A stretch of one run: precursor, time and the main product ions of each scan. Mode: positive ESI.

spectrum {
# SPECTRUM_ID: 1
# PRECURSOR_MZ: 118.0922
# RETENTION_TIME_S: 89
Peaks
(78.9898, 23)
(85.9937, 10)
(94.9998, 39)
(97.0046, 18)
(98.9809, 6)
(104.0031, 100)
(104.0465, 4)
(105.9985, 5)
(115.0169, 9)
(118.0920, 40)
}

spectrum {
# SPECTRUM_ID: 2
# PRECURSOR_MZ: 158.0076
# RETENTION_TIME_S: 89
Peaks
(79.0022, 7)
(84.9664, 3)
(90.9517, 3)
(97.0146, 18)
(97.9819, 2)
(104.0025, 18)
(106.9711, 3)
(106.9988, 3)
(115.0100, 2)
(115.9799, 4)
(116.9362, 2)
(124.9811, 3)
(125.0082, 7)
(133.9847, 40)
(142.9895, 100)
(143.9870, 6)
(144.9887, 2)
(151.9955, 5)
(152.9571, 8)
}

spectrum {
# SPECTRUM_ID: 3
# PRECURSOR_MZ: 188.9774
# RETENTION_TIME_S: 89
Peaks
(84.8644, 7)
(84.9662, 100)
(90.9550, 7)
(93.0776, 9)
(102.9790, 34)
(104.0001, 11)
(105.0036, 10)
(110.1022, 9)
(114.9665, 8)
(115.9850, 7)
(118.0721, 45)
(120.0875, 7)
(120.9873, 9)
(121.9707, 7)
(122.0278, 11)
(131.9801, 13)
(135.9518, 10)
(136.9600, 9)
(142.0679, 7)
(143.0824, 6)
(144.0858, 11)
(145.0166, 7)
(145.0922, 6)
(146.0649, 25)
(152.9565, 22)
(165.0130, 6)
(170.9646, 12)
(178.9576, 6)
}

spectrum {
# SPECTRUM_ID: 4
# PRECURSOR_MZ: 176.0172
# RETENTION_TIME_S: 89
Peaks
(84.9681, 76)
(88.9606, 37)
(90.9429, 16)
(97.0038, 26)
(98.9829, 26)
(102.9762, 100)
(103.0131, 19)
(106.9650, 16)
(109.9644, 16)
(124.9763, 18)
(125.0109, 54)
(127.9756, 22)
(128.9970, 18)
(131.0157, 19)
(133.9865, 15)
(134.9501, 58)
(135.0013, 15)
(138.9576, 19)
(144.9859, 13)
(150.9778, 18)
(151.0773, 17)
(152.9568, 28)
(153.0036, 13)
(154.9524, 24)
(156.9760, 90)
(160.0409, 14)
(170.9682, 38)
(172.9722, 19)
}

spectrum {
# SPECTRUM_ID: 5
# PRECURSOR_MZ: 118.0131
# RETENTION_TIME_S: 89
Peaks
(90.9561, 6)
(94.9989, 16)
(96.9844, 3)
(97.0036, 12)
(103.0568, 4)
(104.0034, 100)
(105.0049, 8)
(112.9863, 4)
(113.0064, 16)
(115.0132, 10)
}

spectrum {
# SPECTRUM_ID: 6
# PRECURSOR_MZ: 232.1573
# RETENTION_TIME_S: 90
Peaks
(84.0868, 11)
(84.9258, 9)
(84.9674, 29)
(85.0349, 100)
(86.0406, 9)
(116.9386, 9)
(116.9694, 9)
(118.0512, 10)
(118.9571, 13)
(135.0952, 11)
(154.9500, 9)
(166.9334, 10)
(168.9244, 12)
(170.9641, 16)
(173.9757, 10)
(174.9868, 17)
(186.9413, 23)
(193.9592, 10)
(194.0572, 10)
(201.9248, 27)
(203.9448, 19)
(204.9434, 27)
(205.0362, 9)
(209.9564, 11)
(212.9293, 14)
(213.9232, 19)
(216.9420, 12)
(232.1552, 27)
}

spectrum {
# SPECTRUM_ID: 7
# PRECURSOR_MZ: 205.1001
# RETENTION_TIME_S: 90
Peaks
(84.9664, 27)
(97.0001, 9)
(97.0225, 12)
(99.0618, 11)
(115.0586, 12)
(115.9922, 8)
(118.0699, 100)
(130.0706, 16)
(132.0885, 25)
(132.9980, 10)
(138.9950, 13)
(142.0699, 10)
(143.0768, 40)
(144.0788, 20)
(146.0651, 70)
(148.9545, 9)
(155.0664, 12)
(155.9655, 9)
(156.9783, 11)
(170.0702, 11)
(173.0019, 15)
(175.0223, 11)
(175.9935, 15)
(182.9830, 11)
(185.9756, 11)
(188.0728, 48)
(192.9364, 9)
(193.0180, 11)
}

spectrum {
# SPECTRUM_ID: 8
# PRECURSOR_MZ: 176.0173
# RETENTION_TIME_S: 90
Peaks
(78.9897, 10)
(79.0061, 13)
(82.9905, 18)
(84.9675, 100)
(97.0068, 11)
(100.9999, 9)
(102.9786, 9)
(105.0457, 12)
(106.9962, 11)
(111.0330, 13)
(116.9278, 11)
(116.9884, 14)
(120.9599, 33)
(126.9959, 13)
(131.0113, 18)
(134.0662, 11)
(134.9471, 33)
(135.0039, 12)
(138.9744, 29)
(142.0676, 17)
(152.9590, 29)
(153.9609, 9)
(154.9919, 16)
(156.9670, 61)
(157.9675, 14)
(158.9796, 19)
(164.0784, 14)
(170.9710, 17)
}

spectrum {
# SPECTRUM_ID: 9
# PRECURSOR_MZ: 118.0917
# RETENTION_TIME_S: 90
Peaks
(76.9898, 27)
(85.9712, 15)
(89.9718, 11)
(91.0577, 9)
(94.9967, 28)
(97.0027, 58)
(98.9814, 11)
(99.0239, 13)
(104.0015, 100)
(105.9965, 17)
(112.0177, 16)
(113.0038, 16)
(114.1524, 12)
(118.0933, 89)
}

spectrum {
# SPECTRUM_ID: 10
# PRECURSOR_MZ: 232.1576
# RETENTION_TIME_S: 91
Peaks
(84.9663, 28)
(85.0337, 100)
(90.9543, 22)
(96.9780, 12)
(100.9741, 16)
(113.9748, 12)
(134.0014, 39)
(143.0104, 14)
(153.0898, 12)
(153.9767, 12)
(156.9873, 13)
(158.0207, 11)
(168.9845, 28)
(170.9498, 15)
(173.0824, 25)
(176.9424, 13)
(178.9407, 15)
(186.9456, 17)
(188.9896, 29)
(194.9199, 14)
(194.9471, 20)
(195.0325, 12)
(203.9476, 31)
(204.9478, 20)
(212.9825, 14)
(216.9447, 37)
(222.9410, 12)
(223.0303, 12)
}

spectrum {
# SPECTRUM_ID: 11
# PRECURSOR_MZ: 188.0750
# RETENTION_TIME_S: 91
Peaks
(74.9599, 12)
(84.9668, 68)
(91.0556, 12)
(97.9738, 16)
(100.9479, 24)
(102.9798, 13)
(115.0605, 73)
(118.0720, 100)
(118.9466, 23)
(124.9777, 11)
(128.9374, 11)
(131.9805, 14)
(135.0089, 12)
(135.9490, 12)
(136.9584, 30)
(142.0723, 47)
(143.0745, 34)
(144.0491, 14)
(146.0665, 46)
(150.9586, 10)
(156.9926, 11)
(159.9722, 10)
(160.9776, 10)
(164.9492, 11)
(170.0688, 26)
(176.9803, 31)
(177.9901, 13)
(188.0723, 21)
}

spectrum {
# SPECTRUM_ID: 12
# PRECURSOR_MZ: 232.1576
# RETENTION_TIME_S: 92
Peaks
(84.0875, 11)
(84.9669, 20)
(85.0352, 100)
(91.9513, 10)
(101.9906, 11)
(108.9847, 12)
(114.9760, 10)
(116.0751, 10)
(116.9718, 10)
(134.9489, 22)
(154.9483, 10)
(162.9771, 14)
(168.9260, 11)
(168.9820, 10)
(170.9682, 11)
(174.0559, 14)
(174.9886, 26)
(184.9840, 12)
(192.9777, 18)
(198.9478, 15)
(201.9284, 32)
(203.0648, 12)
(203.9458, 35)
(204.9493, 15)
(207.0229, 14)
(212.9700, 13)
(213.9272, 40)
(216.9309, 16)
}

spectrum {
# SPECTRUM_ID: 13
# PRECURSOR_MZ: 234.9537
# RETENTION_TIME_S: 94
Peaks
(79.0626, 4)
(98.9949, 8)
(102.0588, 4)
(105.0243, 5)
(112.9954, 4)
(131.9805, 4)
(142.9897, 4)
(153.0407, 4)
(162.9301, 5)
(168.9333, 6)
(168.9790, 8)
(169.9225, 4)
(174.9887, 5)
(178.9222, 4)
(179.9719, 5)
(183.9169, 7)
(184.9692, 7)
(186.9340, 5)
(188.9559, 5)
(190.9775, 5)
(196.9303, 4)
(199.9387, 6)
(201.9257, 4)
(203.9376, 4)
(204.9473, 9)
(213.9287, 9)
(216.9388, 15)
(234.9543, 100)
}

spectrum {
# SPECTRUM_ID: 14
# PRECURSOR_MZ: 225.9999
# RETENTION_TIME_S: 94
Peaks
(83.9823, 12)
(85.9700, 14)
(105.0521, 11)
(113.9663, 10)
(119.9823, 11)
(135.0022, 13)
(136.9569, 21)
(138.9506, 11)
(138.9710, 13)
(139.9661, 11)
(145.9356, 11)
(147.0865, 10)
(150.9910, 15)
(156.9797, 17)
(159.0515, 11)
(163.9398, 13)
(170.9635, 10)
(174.9906, 100)
(183.9456, 13)
(184.9723, 70)
(186.9613, 11)
(187.9452, 11)
(190.9608, 13)
(192.9806, 18)
(193.0097, 11)
(202.9841, 26)
(203.9425, 11)
(204.9397, 12)
}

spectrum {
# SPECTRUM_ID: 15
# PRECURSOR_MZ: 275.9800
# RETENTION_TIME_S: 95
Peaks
(84.0851, 4)
(84.9684, 12)
(86.1021, 8)
(187.9427, 6)
(188.0207, 4)
(188.9745, 6)
(190.9690, 6)
(191.9442, 4)
(198.9400, 7)
(198.9643, 7)
(200.9362, 4)
(201.9594, 4)
(204.9445, 4)
(209.9532, 5)
(212.9224, 7)
(213.9256, 8)
(216.9452, 12)
(217.9429, 8)
(234.9555, 100)
(235.9563, 4)
(237.9635, 4)
(248.9460, 6)
(252.9667, 54)
(252.9945, 4)
(253.9687, 4)
(266.9582, 6)
(268.9179, 7)
(271.9301, 5)
}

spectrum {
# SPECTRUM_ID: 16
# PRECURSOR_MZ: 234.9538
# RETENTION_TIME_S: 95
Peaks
(84.0509, 7)
(84.9660, 15)
(100.9839, 7)
(113.9677, 7)
(119.0094, 8)
(120.0053, 7)
(131.9785, 9)
(146.9709, 8)
(149.9278, 7)
(152.9325, 7)
(152.9611, 10)
(163.9786, 7)
(165.0104, 6)
(168.9263, 7)
(169.9372, 16)
(186.0112, 11)
(194.9670, 7)
(198.9358, 22)
(201.9275, 11)
(203.9447, 14)
(204.9457, 28)
(212.9692, 8)
(214.9374, 7)
(216.9468, 9)
(220.7770, 8)
(222.9505, 9)
(232.9682, 6)
(234.9548, 100)
}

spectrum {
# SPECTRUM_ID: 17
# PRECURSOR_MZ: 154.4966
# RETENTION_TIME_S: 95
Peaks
(78.9927, 17)
(81.0417, 5)
(95.0149, 7)
(97.0014, 24)
(97.0182, 13)
(98.0505, 6)
(99.0092, 8)
(104.0024, 15)
(105.0105, 8)
(105.0262, 9)
(105.0936, 8)
(112.0103, 9)
(114.9986, 8)
(121.0253, 8)
(131.9858, 9)
(133.9566, 11)
(133.9842, 46)
(134.1678, 10)
(134.9468, 7)
(135.9962, 7)
(142.9915, 100)
(150.9746, 7)
(152.9556, 15)
}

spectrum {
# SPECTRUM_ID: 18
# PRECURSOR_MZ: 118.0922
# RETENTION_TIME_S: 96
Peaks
(76.9878, 7)
(78.9919, 4)
(79.0243, 4)
(90.9541, 4)
(91.0601, 5)
(93.9565, 3)
(94.9979, 4)
(97.0001, 12)
(103.0620, 10)
(104.0029, 100)
(105.0032, 6)
(112.9864, 2)
(113.0107, 10)
(118.0912, 13)
}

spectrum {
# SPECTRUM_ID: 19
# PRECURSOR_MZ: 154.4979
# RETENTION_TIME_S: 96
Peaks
(82.0362, 4)
(90.0228, 8)
(90.9513, 5)
(91.0665, 7)
(94.9986, 7)
(95.0148, 5)
(96.9944, 8)
(97.0172, 5)
(100.9489, 4)
(104.0020, 29)
(104.9928, 4)
(105.0074, 8)
(107.9546, 4)
(109.0427, 4)
(109.9706, 5)
(110.0751, 6)
(119.9175, 4)
(124.9764, 7)
(127.0461, 6)
(128.9944, 6)
(133.9818, 62)
(134.9480, 6)
(142.9880, 100)
(143.0858, 6)
(144.8723, 3)
(147.0017, 12)
(151.9983, 6)
(152.9545, 14)
}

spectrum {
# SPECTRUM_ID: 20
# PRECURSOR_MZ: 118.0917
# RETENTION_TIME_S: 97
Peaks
(78.9947, 8)
(85.9731, 10)
(90.9551, 11)
(91.0612, 5)
(94.0479, 11)
(94.9980, 42)
(95.0526, 3)
(97.0008, 14)
(104.0024, 100)
(113.0020, 7)
(116.0108, 8)
(118.0921, 32)
}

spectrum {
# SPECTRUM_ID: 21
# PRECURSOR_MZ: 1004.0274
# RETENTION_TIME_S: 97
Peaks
(84.0882, 100)
(84.9147, 5)
(84.9663, 31)
(86.1028, 44)
(86.9659, 5)
(89.0861, 8)
(102.9750, 10)
(120.9885, 10)
(130.0732, 6)
(249.0633, 5)
(319.9398, 5)
(451.9478, 5)
(465.2388, 5)
(476.3057, 6)
(563.9199, 5)
(602.2562, 6)
(611.3805, 6)
(636.1956, 5)
(695.4938, 7)
(718.1350, 5)
(750.0142, 7)
(755.7733, 5)
(791.1317, 5)
(818.1387, 6)
(861.5804, 5)
(901.9363, 6)
(943.9814, 44)
(944.9810, 10)
}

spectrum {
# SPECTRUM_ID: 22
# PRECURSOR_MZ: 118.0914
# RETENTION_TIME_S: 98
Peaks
(76.9853, 9)
(78.9915, 19)
(79.0046, 8)
(85.9892, 8)
(90.9530, 6)
(91.0622, 17)
(94.9980, 41)
(97.0024, 35)
(103.0621, 8)
(104.0024, 100)
(112.9961, 6)
(113.0079, 7)
(118.0906, 30)
}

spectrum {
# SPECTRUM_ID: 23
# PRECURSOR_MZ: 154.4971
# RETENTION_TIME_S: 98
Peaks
(78.9923, 21)
(79.0630, 12)
(82.0621, 6)
(83.0445, 9)
(86.1067, 10)
(90.9575, 20)
(94.9976, 10)
(95.0168, 9)
(97.0148, 15)
(97.9439, 4)
(97.9955, 9)
(103.9990, 37)
(108.0883, 11)
(124.9786, 12)
(127.9451, 10)
(133.9851, 65)
(134.9449, 13)
(135.9454, 10)
(136.9372, 6)
(138.9698, 6)
(142.9903, 100)
(152.9604, 14)
}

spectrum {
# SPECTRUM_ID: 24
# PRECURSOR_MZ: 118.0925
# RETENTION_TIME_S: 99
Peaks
(78.9908, 16)
(91.0611, 5)
(93.0771, 5)
(94.9988, 9)
(95.9988, 21)
(97.0144, 11)
(104.0035, 100)
(113.0074, 27)
(118.0929, 36)
}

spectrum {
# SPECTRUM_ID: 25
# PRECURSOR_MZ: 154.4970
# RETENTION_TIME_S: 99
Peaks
(81.0298, 7)
(83.0698, 10)
(85.9923, 19)
(87.0305, 8)
(90.9525, 6)
(94.9959, 8)
(97.0015, 9)
(97.9644, 10)
(105.0054, 7)
(108.0889, 8)
(110.9891, 12)
(111.9305, 8)
(114.0042, 11)
(114.0610, 8)
(115.9761, 25)
(120.9276, 6)
(124.9806, 11)
(129.0102, 6)
(133.9627, 16)
(133.9862, 48)
(135.0000, 10)
(136.9357, 10)
(136.9796, 11)
(137.0309, 5)
(142.9897, 100)
(147.9729, 9)
(152.9317, 6)
(152.9607, 18)
}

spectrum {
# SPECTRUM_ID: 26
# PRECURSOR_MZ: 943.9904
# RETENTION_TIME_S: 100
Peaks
(139.9868, 2)
(249.0636, 2)
(336.3850, 3)
(344.9637, 2)
(373.8968, 1)
(402.8677, 2)
(439.1363, 2)
(467.8240, 1)
(507.5097, 1)
(541.5471, 2)
(566.9404, 2)
(574.8170, 3)
(576.8371, 1)
(614.2397, 1)
(655.2293, 2)
(694.1555, 2)
(702.2396, 2)
(714.7153, 1)
(725.1443, 2)
(765.6183, 1)
(777.1984, 2)
(784.4155, 2)
(816.7214, 2)
(822.1119, 1)
(831.2025, 1)
(918.5059, 2)
(941.4006, 3)
(943.9914, 100)
}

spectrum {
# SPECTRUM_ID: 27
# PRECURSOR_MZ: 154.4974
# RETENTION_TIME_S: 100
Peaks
(81.0527, 10)
(91.0582, 14)
(95.0007, 10)
(97.0016, 9)
(97.9648, 9)
(104.0011, 45)
(106.9747, 9)
(107.0771, 8)
(108.9621, 10)
(108.9854, 9)
(113.0121, 15)
(115.9738, 17)
(121.0041, 9)
(124.9804, 8)
(127.9750, 10)
(128.9717, 6)
(131.0064, 7)
(133.9853, 99)
(134.9452, 6)
(135.9494, 7)
(136.9341, 7)
(136.9510, 9)
(137.0424, 5)
(140.9929, 8)
(142.9341, 10)
(142.9889, 100)
(144.0069, 11)
(151.9972, 9)
}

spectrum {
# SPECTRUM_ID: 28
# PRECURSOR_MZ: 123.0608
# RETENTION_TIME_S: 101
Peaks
(78.0355, 17)
(79.0013, 7)
(80.0563, 38)
(84.9675, 9)
(94.9972, 8)
(96.0522, 6)
(97.0015, 6)
(97.0182, 8)
(99.0138, 13)
(102.8490, 7)
(103.0565, 7)
(105.0406, 9)
(113.0070, 4)
(115.9750, 7)
(123.0609, 100)
}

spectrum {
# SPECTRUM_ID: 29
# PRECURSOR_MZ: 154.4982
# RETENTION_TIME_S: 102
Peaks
(74.9792, 9)
(78.9818, 9)
(83.0559, 9)
(90.9576, 11)
(94.9975, 23)
(95.0154, 12)
(97.0039, 11)
(99.0074, 8)
(99.0985, 8)
(100.0288, 9)
(104.0030, 55)
(110.0181, 13)
(111.9989, 10)
(115.0105, 8)
(115.9730, 18)
(116.9895, 9)
(118.9313, 10)
(126.0603, 7)
(133.9861, 100)
(134.9114, 9)
(134.9485, 8)
(135.9559, 12)
(136.9466, 7)
(142.9901, 91)
(145.9550, 11)
(147.9756, 10)
(151.9964, 8)
(152.9481, 19)
}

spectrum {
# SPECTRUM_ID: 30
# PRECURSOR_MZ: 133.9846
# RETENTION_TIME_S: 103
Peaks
(74.9416, 4)
(76.9875, 4)
(79.0035, 2)
(79.0613, 2)
(83.9799, 2)
(87.1058, 3)
(88.9602, 5)
(91.0584, 4)
(92.9370, 2)
(95.0002, 7)
(96.9997, 11)
(97.0297, 3)
(97.9622, 2)
(104.0028, 18)
(105.0063, 3)
(111.9476, 2)
(111.9676, 3)
(114.0042, 3)
(115.9751, 6)
(116.9385, 2)
(119.0221, 2)
(120.0117, 2)
(124.9800, 13)
(125.0077, 3)
(125.9773, 3)
(133.9857, 100)
}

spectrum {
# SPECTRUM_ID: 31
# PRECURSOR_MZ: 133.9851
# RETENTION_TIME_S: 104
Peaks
(76.9870, 15)
(79.0041, 5)
(81.0030, 8)
(84.9671, 5)
(88.9571, 9)
(91.0540, 6)
(93.0317, 23)
(94.9980, 10)
(96.9994, 8)
(97.0146, 20)
(97.8817, 7)
(97.9668, 6)
(100.9979, 5)
(104.0033, 35)
(104.9178, 9)
(105.0098, 4)
(106.0048, 11)
(106.9710, 7)
(106.9970, 9)
(115.0060, 4)
(116.9372, 13)
(118.0710, 6)
(120.9908, 6)
(124.0165, 6)
(124.9844, 13)
(125.9787, 7)
(128.9930, 7)
(133.9861, 100)
}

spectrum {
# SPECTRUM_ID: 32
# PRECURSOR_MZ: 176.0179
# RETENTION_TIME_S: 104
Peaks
(78.9894, 8)
(81.0846, 10)
(84.9665, 100)
(87.9980, 10)
(88.9583, 24)
(97.0146, 9)
(100.9837, 8)
(100.9979, 9)
(106.9986, 20)
(119.0093, 27)
(120.9878, 8)
(124.9781, 8)
(125.0068, 19)
(130.9680, 17)
(134.9448, 28)
(138.0466, 10)
(146.9965, 12)
(149.0134, 10)
(152.9644, 16)
(153.0023, 11)
(156.9660, 38)
(158.0031, 10)
(158.9740, 35)
(162.0589, 9)
(164.0342, 8)
(165.0136, 9)
(170.9744, 9)
(172.9608, 11)
}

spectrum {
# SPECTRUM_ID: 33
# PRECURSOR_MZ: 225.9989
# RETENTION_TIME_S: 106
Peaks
(84.9678, 21)
(91.9574, 20)
(97.0153, 15)
(102.0096, 13)
(102.9759, 19)
(103.9438, 11)
(104.9640, 12)
(110.9803, 22)
(115.9857, 10)
(124.0844, 10)
(135.0022, 20)
(137.0417, 12)
(146.9866, 10)
(147.0874, 10)
(152.9586, 12)
(156.9786, 28)
(158.9951, 28)
(159.9617, 11)
(172.9570, 13)
(174.9874, 100)
(176.9879, 30)
(180.0995, 11)
(181.0750, 11)
(184.9321, 12)
(184.9728, 93)
(188.9670, 12)
(192.9825, 12)
(198.0048, 10)
}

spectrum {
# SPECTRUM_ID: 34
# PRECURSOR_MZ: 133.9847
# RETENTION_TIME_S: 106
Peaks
(79.0041, 4)
(79.0667, 6)
(88.9591, 10)
(89.9446, 3)
(94.9910, 5)
(97.0028, 7)
(97.0180, 17)
(104.0020, 13)
(104.9134, 4)
(105.0089, 6)
(106.0390, 2)
(106.9686, 9)
(107.0235, 6)
(114.0106, 4)
(114.9803, 5)
(115.0149, 8)
(115.9754, 27)
(116.9403, 18)
(117.9373, 5)
(124.0204, 10)
(124.9784, 17)
(128.9736, 4)
(133.9868, 100)
}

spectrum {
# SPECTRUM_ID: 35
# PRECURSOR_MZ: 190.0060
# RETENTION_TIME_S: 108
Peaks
(81.0431, 7)
(84.9664, 100)
(85.9515, 4)
(91.0631, 5)
(92.0631, 5)
(96.0071, 4)
(102.9761, 19)
(106.0737, 10)
(118.0684, 5)
(118.9475, 12)
(120.9706, 5)
(121.9559, 5)
(122.9711, 5)
(125.9895, 13)
(126.9228, 6)
(129.0594, 6)
(133.0729, 5)
(138.9949, 4)
(144.0069, 5)
(144.0611, 5)
(147.0193, 5)
(152.9591, 14)
(152.9861, 6)
(161.9616, 5)
(168.0219, 5)
(170.9664, 18)
(180.9185, 6)
(186.9394, 10)
}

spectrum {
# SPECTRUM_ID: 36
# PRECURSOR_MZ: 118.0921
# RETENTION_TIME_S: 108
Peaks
(76.9886, 15)
(79.0039, 4)
(84.0492, 3)
(90.9571, 5)
(94.9975, 21)
(97.0006, 16)
(103.0158, 6)
(103.0662, 6)
(104.0022, 100)
(112.9852, 4)
(113.0085, 8)
(118.0920, 16)
}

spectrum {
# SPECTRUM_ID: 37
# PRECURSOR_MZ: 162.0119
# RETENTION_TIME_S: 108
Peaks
(76.9880, 4)
(78.9862, 4)
(83.0807, 5)
(84.9657, 13)
(90.9557, 4)
(94.9865, 5)
(96.9986, 12)
(101.9523, 4)
(102.9696, 13)
(103.0269, 4)
(104.0018, 32)
(110.9828, 6)
(111.9651, 5)
(113.0081, 4)
(114.0047, 5)
(119.0091, 6)
(120.0646, 5)
(124.9786, 15)
(128.9906, 4)
(133.9858, 46)
(134.9462, 6)
(139.0015, 6)
(142.9905, 100)
(145.9516, 5)
(146.0080, 4)
(150.9798, 4)
(152.9592, 13)
(154.9686, 5)
}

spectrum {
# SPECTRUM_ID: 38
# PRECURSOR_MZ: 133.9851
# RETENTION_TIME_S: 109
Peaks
(79.0034, 12)
(79.0597, 11)
(88.9616, 30)
(92.9409, 10)
(93.0275, 15)
(94.9989, 18)
(97.0140, 24)
(103.9982, 19)
(104.9134, 13)
(104.9726, 16)
(105.0118, 14)
(112.9652, 10)
(113.0075, 14)
(115.0156, 9)
(115.9741, 33)
(116.9354, 25)
(116.9749, 12)
(117.9544, 13)
(124.9809, 92)
(133.9872, 100)
}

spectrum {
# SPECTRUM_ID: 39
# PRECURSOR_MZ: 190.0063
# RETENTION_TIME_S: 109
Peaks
(80.9442, 11)
(84.9673, 100)
(85.9704, 10)
(91.0639, 10)
(95.0152, 12)
(102.9765, 33)
(109.0232, 9)
(115.0610, 11)
(116.0588, 10)
(116.9366, 9)
(118.9484, 11)
(120.9883, 18)
(123.0087, 8)
(123.9648, 10)
(128.9428, 9)
(132.9961, 14)
(134.9827, 9)
(135.9870, 16)
(141.9742, 12)
(141.9989, 10)
(143.0738, 9)
(147.0691, 12)
(158.9831, 20)
(165.0094, 9)
(168.9292, 9)
(170.9697, 15)
(176.9847, 10)
(180.9683, 10)
}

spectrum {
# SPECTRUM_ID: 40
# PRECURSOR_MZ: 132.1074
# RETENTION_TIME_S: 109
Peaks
(84.9669, 100)
(85.9904, 6)
(86.1042, 45)
(86.9705, 4)
(87.0076, 7)
(90.9555, 4)
(96.9949, 5)
(99.0087, 4)
(102.9759, 28)
(106.0735, 3)
(108.9994, 3)
(110.9667, 4)
(114.0019, 3)
(115.9743, 5)
(124.9810, 8)
}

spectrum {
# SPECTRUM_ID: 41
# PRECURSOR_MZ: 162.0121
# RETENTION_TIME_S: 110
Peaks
(76.9839, 8)
(79.0075, 9)
(84.9658, 22)
(85.9950, 16)
(86.9996, 8)
(89.9483, 8)
(90.9516, 12)
(94.9961, 27)
(97.0012, 16)
(100.0314, 6)
(102.9724, 8)
(104.0048, 14)
(106.0010, 7)
(106.9698, 6)
(110.9812, 7)
(116.9403, 8)
(117.0070, 8)
(119.0232, 6)
(123.0039, 10)
(124.9184, 7)
(124.9782, 9)
(133.9828, 60)
(134.9885, 12)
(142.9647, 14)
(142.9907, 100)
(146.9921, 9)
(151.9904, 13)
(152.9580, 30)
}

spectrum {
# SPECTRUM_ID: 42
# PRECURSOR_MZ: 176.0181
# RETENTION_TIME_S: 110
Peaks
(79.0036, 9)
(84.9677, 100)
(89.9486, 8)
(97.0144, 17)
(102.0239, 11)
(102.9760, 14)
(105.0040, 12)
(106.9986, 17)
(115.0110, 12)
(116.9798, 8)
(120.0866, 8)
(120.9905, 11)
(128.9856, 8)
(129.9969, 8)
(131.0041, 12)
(134.9980, 9)
(137.0154, 7)
(140.9359, 7)
(141.9799, 7)
(148.9505, 9)
(156.8061, 12)
(156.9608, 8)
(156.9783, 34)
(158.0063, 8)
(158.0390, 8)
(164.9903, 12)
(168.9708, 9)
(170.9655, 15)
}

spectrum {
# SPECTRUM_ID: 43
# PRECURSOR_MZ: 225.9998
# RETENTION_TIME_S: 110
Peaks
(74.9603, 6)
(84.9654, 12)
(90.9520, 5)
(93.0777, 5)
(95.9796, 7)
(101.9821, 6)
(116.9336, 5)
(119.9824, 5)
(131.9774, 5)
(135.0007, 6)
(136.9980, 5)
(140.1173, 7)
(146.9679, 7)
(152.0234, 7)
(156.9808, 13)
(157.9821, 6)
(166.9468, 8)
(170.9672, 14)
(174.0159, 7)
(174.9523, 8)
(174.9906, 100)
(176.9434, 9)
(184.9735, 41)
(188.9789, 15)
(190.1922, 5)
(191.0213, 5)
(200.9491, 8)
(206.9638, 6)
}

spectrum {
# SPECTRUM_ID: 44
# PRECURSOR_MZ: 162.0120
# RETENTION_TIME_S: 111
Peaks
(79.0019, 5)
(84.9664, 21)
(94.0469, 3)
(94.9999, 15)
(97.0010, 6)
(98.0005, 4)
(98.9759, 4)
(99.0024, 5)
(102.9759, 5)
(104.0035, 44)
(104.1441, 6)
(105.0742, 4)
(115.9498, 6)
(118.9457, 8)
(123.0111, 7)
(127.9480, 5)
(128.9942, 4)
(133.9858, 49)
(134.9648, 4)
(134.9859, 9)
(137.9378, 4)
(137.9670, 5)
(140.0192, 4)
(142.9908, 100)
(146.9990, 10)
(152.9556, 16)
(154.9717, 5)
(156.9580, 5)
}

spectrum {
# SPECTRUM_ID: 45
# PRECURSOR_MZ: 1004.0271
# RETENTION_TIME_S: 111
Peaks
(83.0304, 8)
(84.0880, 100)
(84.9665, 37)
(85.0887, 11)
(86.1041, 27)
(112.0560, 6)
(120.9892, 7)
(138.9977, 10)
(199.0980, 6)
(256.9691, 11)
(275.9629, 9)
(329.9763, 7)
(348.9703, 7)
(395.8949, 9)
(454.9390, 11)
(484.0003, 8)
(522.0635, 6)
(642.2444, 9)
(665.6636, 9)
(677.9854, 14)
(679.8633, 6)
(870.3548, 6)
(921.9838, 12)
(922.0995, 6)
(923.0237, 9)
(923.0834, 8)
(943.9978, 56)
(944.9865, 13)
}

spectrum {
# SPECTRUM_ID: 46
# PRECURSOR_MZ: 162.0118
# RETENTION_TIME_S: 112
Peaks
(78.9913, 17)
(80.9900, 5)
(81.9728, 5)
(84.0218, 4)
(84.9491, 6)
(84.9688, 19)
(85.9836, 5)
(90.9617, 6)
(94.9977, 18)
(97.0033, 20)
(104.0035, 32)
(112.9743, 5)
(115.9780, 6)
(116.0098, 6)
(116.9389, 7)
(118.9481, 6)
(120.9675, 4)
(124.9605, 4)
(125.0070, 8)
(127.9746, 5)
(130.0092, 6)
(133.9856, 42)
(134.9456, 5)
(134.9827, 4)
(142.9589, 5)
(142.9894, 100)
(143.9867, 10)
(152.9549, 10)
}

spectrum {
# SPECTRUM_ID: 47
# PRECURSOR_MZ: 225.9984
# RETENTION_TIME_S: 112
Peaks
(84.9679, 13)
(90.9522, 11)
(97.9769, 9)
(102.9744, 8)
(117.9827, 10)
(118.9515, 9)
(121.0438, 12)
(134.9475, 9)
(136.9393, 10)
(136.9566, 10)
(139.0243, 15)
(151.0882, 13)
(152.9532, 9)
(156.9800, 28)
(158.9369, 18)
(158.9770, 9)
(158.9940, 29)
(166.9599, 9)
(172.9951, 11)
(174.9899, 100)
(180.9471, 9)
(181.9631, 10)
(183.9506, 9)
(184.9709, 30)
(186.9416, 10)
(186.9758, 9)
(188.9776, 13)
(210.9859, 14)
}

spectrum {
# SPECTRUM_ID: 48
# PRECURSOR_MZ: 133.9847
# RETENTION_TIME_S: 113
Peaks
(78.9887, 2)
(79.0070, 4)
(85.9943, 4)
(87.0014, 6)
(87.9673, 3)
(88.9545, 4)
(90.9538, 3)
(93.0263, 3)
(93.0768, 5)
(97.0010, 16)
(97.9477, 3)
(104.0026, 46)
(104.9080, 4)
(105.0013, 9)
(106.0378, 4)
(106.0698, 4)
(106.9997, 9)
(113.0065, 10)
(116.9367, 10)
(120.9693, 4)
(123.0189, 3)
(124.9844, 11)
(128.8757, 4)
(131.1454, 6)
(133.9844, 100)
}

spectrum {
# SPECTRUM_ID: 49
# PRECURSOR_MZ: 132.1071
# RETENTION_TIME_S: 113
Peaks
(74.9815, 9)
(84.9669, 100)
(86.1046, 24)
(86.9840, 9)
(96.9964, 20)
(99.0115, 10)
(102.9767, 51)
(104.0020, 22)
(106.9559, 10)
(113.9676, 7)
(115.0472, 5)
(115.9735, 9)
(116.9385, 6)
(123.0142, 7)
(124.9817, 8)
(127.0063, 9)
}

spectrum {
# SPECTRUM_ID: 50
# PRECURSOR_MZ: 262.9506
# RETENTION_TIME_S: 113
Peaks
(75.0313, 5)
(84.9649, 8)
(91.0641, 6)
(116.9370, 6)
(119.0072, 6)
(120.9919, 6)
(121.9900, 6)
(126.9562, 6)
(134.9719, 5)
(144.9885, 6)
(150.9761, 7)
(170.9637, 6)
(173.9764, 7)
(175.0008, 6)
(189.0118, 9)
(190.9675, 5)
(193.0083, 8)
(200.9585, 8)
(202.9199, 8)
(215.9283, 6)
(216.9438, 30)
(229.9128, 5)
(234.9549, 100)
(235.0920, 6)
(244.9382, 12)
(252.9643, 38)
(253.9667, 7)
(259.1230, 7)
}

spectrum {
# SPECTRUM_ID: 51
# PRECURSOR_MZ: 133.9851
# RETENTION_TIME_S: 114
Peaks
(79.0030, 11)
(80.9936, 5)
(87.1051, 12)
(88.9573, 12)
(88.9895, 7)
(91.0621, 4)
(93.0255, 3)
(94.9904, 7)
(95.0208, 6)
(96.0204, 8)
(97.0020, 5)
(97.0143, 4)
(104.0026, 45)
(104.9095, 5)
(106.9716, 4)
(106.9933, 4)
(108.9718, 7)
(109.9974, 4)
(115.0119, 18)
(115.9728, 15)
(116.0775, 6)
(116.9380, 22)
(119.0393, 5)
(124.9754, 12)
(125.0067, 7)
(126.0120, 9)
(126.9797, 9)
(133.9843, 100)
}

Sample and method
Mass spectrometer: impact
Sample: method: aqueous extract, LC-MS positive; run type: pooled QC
Title: Leishmania major ear infection Apr 2017
Keywords: cutaneous leishmaniasis, ear
